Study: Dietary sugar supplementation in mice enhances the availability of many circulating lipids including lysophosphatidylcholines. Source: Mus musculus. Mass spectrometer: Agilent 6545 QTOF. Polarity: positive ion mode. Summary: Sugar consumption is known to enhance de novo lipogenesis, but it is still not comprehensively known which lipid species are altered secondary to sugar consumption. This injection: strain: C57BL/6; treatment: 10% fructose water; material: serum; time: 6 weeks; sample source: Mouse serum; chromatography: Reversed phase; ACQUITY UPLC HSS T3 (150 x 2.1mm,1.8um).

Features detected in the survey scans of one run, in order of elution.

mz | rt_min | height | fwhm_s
822.7 | 22.29 | 5.1e2 | 5
679.6 | 22.30 | 1.9e3 | 5
864.7 | 22.30 | 3.2e2 | 5
795.6 | 22.32 | 1.5e3 | 5
776.7 | 22.32 | 9.1e2 | 2
833.6 | 22.32 | 5.6e2 | 6
197.1 | 22.32 | 5.5e2 | 5
633.6 | 22.32 | 3.4e2 | 5
987.8 | 22.33 | 6.0e2 | 11
798.7 | 22.33 | 4.0e2 | 7
487.4 | 22.33 | 3.7e2 | 3
839.7 | 22.34 | 9.7e2 | 6
1086.8 | 22.34 | 4.0e2 | 3
284.3 | 22.34 | 3.7e2 | 16
731.6 | 22.34 | 3.5e2 | 6
1021.7 | 22.35 | 1.1e3 | 5
890.7 | 22.35 | 9.6e2 | 9
892.5 | 22.35 | 3.8e2 | 14
709.6 | 22.36 | 1.6e3 | 7
319.2 | 22.36 | 7.0e2 | 6
896.7 | 22.37 | 5.0e2 | 10
937.7 | 22.37 | 4.3e2 | 8
745.6 | 22.37 | 3.8e2 | 4
515.4 | 22.37 | 3.6e2 | 6
986.8 | 22.38 | 7.8e2 | 10
891.7 | 22.38 | 7.2e2 | 6
338.3 | 22.39 | 6.0e2 | 149
227.0 | 22.39 | 3.3e2 | 5
921.7 | 22.40 | 1.7e3 | 11
895.7 | 22.40 | 7.0e2 | 9
960.8 | 22.40 | 4.1e2 | 6
938.7 | 22.40 | 3.5e2 | 5
672.4 | 22.41 | 3.5e2 | 7
845.7 | 22.43 | 3.7e2 | 4
895.7 | 22.44 | 3.2e2 | 3
283.3 | 22.45 | 8.1e2 | 17
892.7 | 22.45 | 7.3e2 | 6
515.4 | 22.45 | 4.0e2 | 5
1013.7 | 22.47 | 1.1e3 | 6
663.6 | 22.48 | 1.4e3 | 2
766.7 | 22.48 | 6.2e2 | 4
1076.9 | 22.49 | 8.0e2 | 6
367.3 | 22.49 | 5.9e2 | 6
623.5 | 22.49 | 3.3e2 | 3
686.6 | 22.50 | 8.7e2 | 8
277.2 | 22.50 | 8.3e2 | 6
1019.8 | 22.50 | 7.6e2 | 8
688.6 | 22.50 | 5.8e2 | 6
1010.3 | 22.50 | 4.7e2 | 5
980.3 | 22.51 | 1.6e3 | 5
295.2 | 22.51 | 1.2e3 | 6
709.6 | 22.51 | 1.0e3 | 6
1007.3 | 22.51 | 8.6e2 | 5
841.7 | 22.51 | 3.5e2 | 5
820.7 | 22.51 | 3.3e2 | 4
1026.8 | 22.52 | 1.9e3 | 7
663.6 | 22.52 | 1.9e3 | 5
893.7 | 22.52 | 8.8e2 | 7
319.2 | 22.52 | 4.7e2 | 6
1005.7 | 22.52 | 3.4e2 | 3
707.6 | 22.52 | 3.3e2 | 6
736.6 | 22.52 | 3.3e2 | 2
369.4 | 22.53 | 1.8e3 | 7
685.6 | 22.53 | 1.7e3 | 7
788.7 | 22.53 | 1.7e3 | 3
687.6 | 22.53 | 1.0e3 | 6
1009.3 | 22.53 | 8.5e2 | 4
936.6 | 22.53 | 4.7e2 | 30
735.6 | 22.53 | 3.7e2 | 4
963.7 | 22.54 | 1.5e3 | 9
1018.8 | 22.54 | 7.2e2 | 6
971.8 | 22.54 | 3.5e2 | 6
1015.8 | 22.54 | 4.4e2 | 6
937.8 | 22.55 | 4.1e2 | 5
962.8 | 22.59 | 1.5e3 | 9
529.5 | 22.60 | 4.4e2 | 7
871.7 | 22.61 | 8.7e2 | 10
283.3 | 22.61 | 7.9e2 | 5
913.7 | 22.61 | 4.6e2 | 7
977.8 | 22.61 | 4.4e2 | 15
440.4 | 22.61 | 3.7e2 | 11
963.8 | 22.62 | 1.1e3 | 10
866.7 | 22.63 | 1.6e3 | 13
776.7 | 22.63 | 5.8e2 | 4
487.4 | 22.63 | 3.7e2 | 13
936.8 | 22.64 | 7.5e2 | 9
996.8 | 22.64 | 5.4e2 | 2
501.4 | 22.64 | 5.3e2 | 56
976.8 | 22.65 | 5.8e2 | 13
790.7 | 22.65 | 5.0e2 | 19
1040.8 | 22.67 | 1.4e3 | 3
383.3 | 22.67 | 6.9e2 | 5
748.5 | 22.68 | 4.3e2 | 34
1064.9 | 22.68 | 3.5e2 | 5
776.7 | 22.69 | 5.4e2 | 4
1058.7 | 22.69 | 4.1e2 | 6
1031.7 | 22.69 | 3.9e2 | 4
989.7 | 22.70 | 1.6e3 | 8
962.8 | 22.70 | 1.4e3 | 7
956.8 | 22.70 | 4.2e2 | 6
672.4 | 22.70 | 3.5e2 | 5
886.8 | 22.71 | 3.6e2 | 3
996.8 | 22.72 | 1.2e3 | 7
1041.9 | 22.72 | 7.6e2 | 5
847.7 | 22.72 | 5.2e2 | 31
816.7 | 22.73 | 5.5e2 | 21
1059.7 | 22.73 | 3.4e2 | 3
778.7 | 22.73 | 4.8e2 | 10
1018.8 | 22.73 | 4.3e2 | 4
515.4 | 22.75 | 4.7e2 | 19
733.6 | 22.75 | 3.6e2 | 5
1002.8 | 22.76 | 1.9e3 | 11
913.8 | 22.76 | 4.0e2 | 7
939.7 | 22.77 | 9.4e2 | 12
991.8 | 22.77 | 4.3e2 | 11
926.7 | 22.77 | 3.8e2 | 6
752.7 | 22.78 | 2.1e3 | 4
1020.8 | 22.78 | 5.4e2 | 6
893.7 | 22.79 | 1.6e3 | 3
687.6 | 22.79 | 3.3e2 | 4
766.7 | 22.80 | 1.1e3 | 9
848.7 | 22.81 | 4.1e2 | 9
284.3 | 22.81 | 3.7e2 | 10
817.7 | 22.82 | 4.2e2 | 15
801.7 | 22.82 | 3.9e2 | 10
1007.7 | 22.82 | 3.6e2 | 3
967.7 | 22.83 | 4.8e2 | 16
487.4 | 22.83 | 4.3e2 | 8
880.7 | 22.83 | 3.8e2 | 9
283.3 | 22.84 | 8.7e2 | 19
730.6 | 22.84 | 5.6e2 | 11
836.7 | 22.84 | 3.4e2 | 3
800.7 | 22.85 | 5.6e2 | 11
740.7 | 22.85 | 3.5e2 | 8
952.8 | 22.86 | 1.1e3 | 9
440.4 | 22.86 | 3.9e2 | 14
478.4 | 22.86 | 3.3e2 | 10
1082.3 | 22.87 | 7.9e2 | 5
1081.3 | 22.87 | 6.6e2 | 6
982.8 | 22.87 | 5.4e2 | 5
1035.7 | 22.87 | 3.3e2 | 7
956.8 | 22.87 | 3.3e2 | 6
1054.3 | 22.88 | 1.4e3 | 5
1078.9 | 22.88 | 1.3e3 | 5
1021.8 | 22.88 | 9.0e2 | 7
912.8 | 22.88 | 6.9e2 | 19
1054.9 | 22.88 | 4.8e2 | 6
842.7 | 22.88 | 1.7e3 | 19
484.4 | 22.88 | 4.5e2 | 39
1080.9 | 22.89 | 6.2e2 | 4
1000.8 | 22.90 | 4.6e2 | 6
1007.7 | 22.90 | 4.0e2 | 5
836.8 | 22.91 | 5.0e2 | 4
1018.7 | 22.91 | 4.5e2 | 5
926.8 | 22.91 | 3.8e2 | 5
1042.9 | 22.91 | 3.3e2 | 4
965.7 | 22.92 | 1.2e3 | 11
1034.7 | 22.92 | 4.9e2 | 10
812.6 | 22.92 | 4.1e2 | 3
704.5 | 22.93 | 4.9e2 | 127
766.7 | 22.93 | 8.9e2 | 3
889.8 | 22.93 | 4.5e2 | 2
873.7 | 22.94 | 1.8e3 | 16
792.7 | 22.95 | 1.6e3 | 6
906.8 | 22.95 | 1.2e3 | 6
862.8 | 22.95 | 1.0e3 | 9
952.8 | 22.95 | 8.7e2 | 5
849.6 | 22.95 | 6.5e2 | 2
911.7 | 22.95 | 3.7e2 | 4
980.8 | 22.96 | 6.2e2 | 5
766.7 | 22.96 | 5.6e2 | 3
797.7 | 22.97 | 4.9e2 | 6
888.8 | 22.97 | 1.7e3 | 9
776.7 | 22.97 | 1.6e3 | 3
823.7 | 22.97 | 9.4e2 | 5
778.7 | 22.97 | 4.4e2 | 10
283.3 | 22.99 | 8.0e2 | 4
984.7 | 22.99 | 5.3e2 | 6
707.6 | 22.99 | 4.5e2 | 9
903.8 | 22.99 | 4.0e2 | 6
777.7 | 23.00 | 1.1e3 | 4
915.7 | 23.00 | 1.1e3 | 6
367.3 | 23.00 | 7.0e2 | 6
748.5 | 23.00 | 3.8e2 | 28
790.7 | 23.01 | 6.9e2 | 9
863.8 | 23.01 | 5.4e2 | 9
824.8 | 23.01 | 4.3e2 | 8
849.7 | 23.02 | 1.7e3 | 6
792.7 | 23.02 | 1.4e3 | 3
932.8 | 23.02 | 1.1e3 | 7
754.7 | 23.02 | 7.1e2 | 8
762.6 | 23.02 | 6.1e2 | 12
848.5 | 23.02 | 4.7e2 | 177
985.7 | 23.02 | 4.6e2 | 22
962.8 | 23.02 | 3.8e2 | 10
936.6 | 23.02 | 3.5e2 | 15
928.8 | 23.02 | 1.7e3 | 8
706.6 | 23.02 | 9.5e2 | 10
1067.9 | 23.02 | 5.7e2 | 6
515.4 | 23.02 | 5.5e2 | 35
776.7 | 23.03 | 1.9e3 | 6
959.8 | 23.03 | 5.4e2 | 9
722.6 | 23.05 | 9.4e2 | 2
958.8 | 23.06 | 5.8e2 | 6
763.6 | 23.06 | 3.7e2 | 8
980.9 | 23.08 | 1.9e3 | 2
722.6 | 23.08 | 1.3e3 | 3
283.3 | 23.09 | 7.1e2 | 7
891.7 | 23.09 | 6.0e2 | 13
284.3 | 23.09 | 3.3e2 | 4
849.7 | 23.10 | 1.1e3 | 3
780.7 | 23.10 | 1.0e3 | 9
880.7 | 23.11 | 1.5e3 | 4
908.8 | 23.11 | 1.5e3 | 2
968.9 | 23.12 | 2.0e3 | 3
993.7 | 23.12 | 5.8e2 | 16
927.8 | 23.12 | 4.1e2 | 12
951.8 | 23.12 | 6.3e2 | 9
913.7 | 23.12 | 3.2e2 | 4
1022.8 | 23.13 | 1.1e3 | 5
994.7 | 23.14 | 4.1e2 | 7
941.7 | 23.15 | 1.4e3 | 7
1129.3 | 23.15 | 1.2e3 | 5
956.9 | 23.15 | 1.1e3 | 13
1019.8 | 23.15 | 7.7e2 | 5
983.7 | 23.15 | 6.0e2 | 14
962.8 | 23.15 | 5.6e2 | 5
961.8 | 23.15 | 3.9e2 | 6
936.8 | 23.15 | 3.7e2 | 6
983.9 | 23.15 | 3.3e2 | 4
575.5 | 23.16 | 6.3e2 | 5
976.8 | 23.17 | 1.1e3 | 6
1128.3 | 23.17 | 9.6e2 | 5
1010.7 | 23.17 | 6.3e2 | 8
1155.3 | 23.17 | 5.7e2 | 5
1037.7 | 23.17 | 3.2e2 | 5
996.8 | 23.17 | 2.0e3 | 8
716.4 | 23.17 | 4.1e2 | 35
1077.9 | 23.17 | 3.4e2 | 2
806.7 | 23.18 | 1.1e3 | 10
1002.8 | 23.18 | 7.5e2 | 5
832.7 | 23.19 | 1.2e3 | 4
766.7 | 23.19 | 7.6e2 | 3
1011.7 | 23.19 | 5.5e2 | 9
958.8 | 23.19 | 4.4e2 | 6
988.8 | 23.19 | 4.2e2 | 4
877.8 | 23.19 | 4.1e2 | 9
864.7 | 23.19 | 4.1e2 | 8
1020.7 | 23.20 | 3.5e2 | 4
903.8 | 23.20 | 3.4e2 | 9
1009.7 | 23.21 | 4.7e2 | 7
752.7 | 23.22 | 1.9e3 | 5
967.7 | 23.22 | 1.1e3 | 7
1036.7 | 23.22 | 5.0e2 | 6
682.6 | 23.22 | 6.9e2 | 6
766.7 | 23.22 | 6.3e2 | 3
876.8 | 23.22 | 5.4e2 | 5
977.8 | 23.23 | 9.7e2 | 7
943.8 | 23.23 | 8.4e2 | 13
283.3 | 23.23 | 8.4e2 | 10
929.8 | 23.23 | 8.3e2 | 7
770.7 | 23.23 | 6.8e2 | 5
1056.9 | 23.23 | 4.2e2 | 17
256.3 | 23.24 | 8.6e2 | 71
863.7 | 23.24 | 5.9e2 | 5
487.4 | 23.24 | 3.4e2 | 9
743.6 | 23.25 | 8.3e2 | 5
864.8 | 23.25 | 7.3e2 | 3
908.8 | 23.26 | 1.5e3 | 3
700.6 | 23.26 | 5.4e2 | 6
820.6 | 23.26 | 4.7e2 | 4
882.8 | 23.27 | 1.1e3 | 15
769.7 | 23.27 | 6.0e2 | 10
849.7 | 23.27 | 5.5e2 | 4
884.8 | 23.27 | 1.9e3 | 7
808.7 | 23.27 | 7.5e2 | 7
838.8 | 23.27 | 6.4e2 | 11
478.4 | 23.27 | 4.8e2 | 13
744.5 | 23.27 | 4.5e2 | 9
952.8 | 23.28 | 1.7e3 | 3
832.7 | 23.28 | 8.0e2 | 2
913.7 | 23.28 | 4.9e2 | 4
889.7 | 23.28 | 4.0e2 | 3
369.4 | 23.29 | 1.7e3 | 11
768.7 | 23.29 | 1.2e3 | 12
917.7 | 23.30 | 1.0e3 | 6
979.8 | 23.30 | 7.7e2 | 5
943.7 | 23.30 | 7.6e2 | 8
1004.9 | 23.30 | 6.8e2 | 8
864.8 | 23.31 | 1.7e3 | 6
986.7 | 23.31 | 6.2e2 | 8
799.7 | 23.31 | 5.0e2 | 5
985.7 | 23.31 | 3.6e2 | 6
998.8 | 23.31 | 2.0e3 | 8
1012.7 | 23.31 | 3.5e2 | 13
825.7 | 23.32 | 1.1e3 | 7
952.8 | 23.32 | 9.5e2 | 6
1068.9 | 23.32 | 3.9e2 | 4
934.8 | 23.33 | 1.9e3 | 6
796.7 | 23.33 | 5.6e2 | 8
969.7 | 23.33 | 4.8e2 | 17
938.8 | 23.33 | 4.2e2 | 7
995.7 | 23.33 | 3.8e2 | 7
999.8 | 23.34 | 1.7e3 | 8
1057.9 | 23.34 | 4.4e2 | 7
904.8 | 23.35 | 2.1e3 | 7
995.9 | 23.35 | 1.4e3 | 7
283.3 | 23.35 | 7.5e2 | 2
826.7 | 23.36 | 5.7e2 | 6
1000.8 | 23.36 | 7.0e2 | 13
549.5 | 23.36 | 6.7e2 | 5
964.8 | 23.36 | 3.9e2 | 5
1042.9 | 23.37 | 1.2e3 | 9
920.8 | 23.37 | 6.9e2 | 5
888.8 | 23.37 | 4.0e2 | 3
935.8 | 23.38 | 7.5e2 | 2
867.7 | 23.38 | 7.2e2 | 3
961.8 | 23.38 | 4.2e2 | 6
284.3 | 23.38 | 3.6e2 | 13
892.8 | 23.39 | 8.8e2 | 5
903.8 | 23.39 | 6.8e2 | 9
1229.3 | 23.39 | 4.1e2 | 4
1203.3 | 23.40 | 1.2e3 | 4
573.5 | 23.40 | 8.0e2 | 6
893.7 | 23.41 | 1.4e3 | 6
782.7 | 23.41 | 1.2e3 | 10
1202.3 | 23.41 | 8.6e2 | 5
971.8 | 23.41 | 7.4e2 | 2
960.9 | 23.41 | 4.6e2 | 6
935.9 | 23.41 | 4.3e2 | 4
914.8 | 23.42 | 1.0e3 | 6
962.7 | 23.42 | 4.5e2 | 5
574.5 | 23.42 | 4.3e2 | 5
599.5 | 23.43 | 1.7e3 | 4
601.5 | 23.43 | 1.4e3 | 6
913.8 | 23.43 | 9.7e2 | 6
934.9 | 23.43 | 8.6e2 | 3
855.7 | 23.43 | 7.1e2 | 4
852.8 | 23.43 | 6.8e2 | 11
783.7 | 23.43 | 5.9e2 | 10
478.4 | 23.46 | 3.7e2 | 3
972.9 | 23.46 | 6.4e2 | 7
283.3 | 23.46 | 5.3e2 | 2
881.8 | 23.46 | 3.5e2 | 5
978.8 | 23.47 | 1.3e3 | 6
955.9 | 23.47 | 1.2e3 | 4
577.5 | 23.47 | 8.8e2 | 7
853.8 | 23.47 | 4.6e2 | 7
714.6 | 23.48 | 6.7e2 | 10
939.8 | 23.48 | 4.8e2 | 7
963.8 | 23.48 | 3.9e2 | 12
936.8 | 23.50 | 1.9e3 | 7
952.8 | 23.50 | 1.5e3 | 4
878.8 | 23.50 | 1.4e3 | 9
964.8 | 23.50 | 5.7e2 | 6
1004.9 | 23.50 | 5.1e2 | 7
754.7 | 23.50 | 3.4e2 | 4
283.3 | 23.51 | 7.3e2 | 4
603.5 | 23.51 | 5.1e2 | 9
1012.7 | 23.53 | 3.5e2 | 6
1044.9 | 23.54 | 1.1e3 | 8
1058.9 | 23.54 | 5.7e2 | 4
1126.0 | 23.54 | 3.2e2 | 2
482.4 | 23.55 | 3.4e2 | 4
528.6 | 23.56 | 4.3e2 | 4
284.3 | 23.56 | 4.0e2 | 13
865.7 | 23.56 | 1.4e3 | 4
839.7 | 23.56 | 6.3e2 | 3
748.5 | 23.57 | 4.1e2 | 15
891.7 | 23.58 | 1.0e3 | 4
1001.8 | 23.58 | 5.8e2 | 12
1305.4 | 23.58 | 5.8e2 | 4
515.4 | 23.58 | 5.3e2 | 10
972.8 | 23.58 | 4.8e2 | 7
1304.4 | 23.58 | 4.4e2 | 3
997.9 | 23.59 | 1.0e3 | 3
1276.4 | 23.59 | 6.0e2 | 4
987.7 | 23.59 | 4.7e2 | 5
501.4 | 23.59 | 4.3e2 | 11
1303.4 | 23.59 | 3.3e2 | 3
936.8 | 23.61 | 1.5e3 | 2
1277.4 | 23.61 | 8.5e2 | 5
961.7 | 23.61 | 4.0e2 | 6
716.4 | 23.61 | 3.9e2 | 9
1014.7 | 23.61 | 3.8e2 | 5
980.9 | 23.62 | 1.2e3 | 3
919.7 | 23.62 | 8.5e2 | 6
988.7 | 23.62 | 6.8e2 | 5
1036.9 | 23.62 | 3.3e2 | 4
945.7 | 23.63 | 9.5e2 | 7
283.3 | 23.63 | 9.1e2 | 7
938.8 | 23.63 | 6.5e2 | 4
936.8 | 23.64 | 2.1e3 | 4
998.8 | 23.64 | 3.7e2 | 3
908.8 | 23.64 | 3.7e2 | 2
980.9 | 23.65 | 1.4e3 | 3
912.8 | 23.65 | 1.3e3 | 5
528.4 | 23.65 | 6.0e2 | 171
687.6 | 23.65 | 4.3e2 | 2
967.8 | 23.65 | 3.4e2 | 4
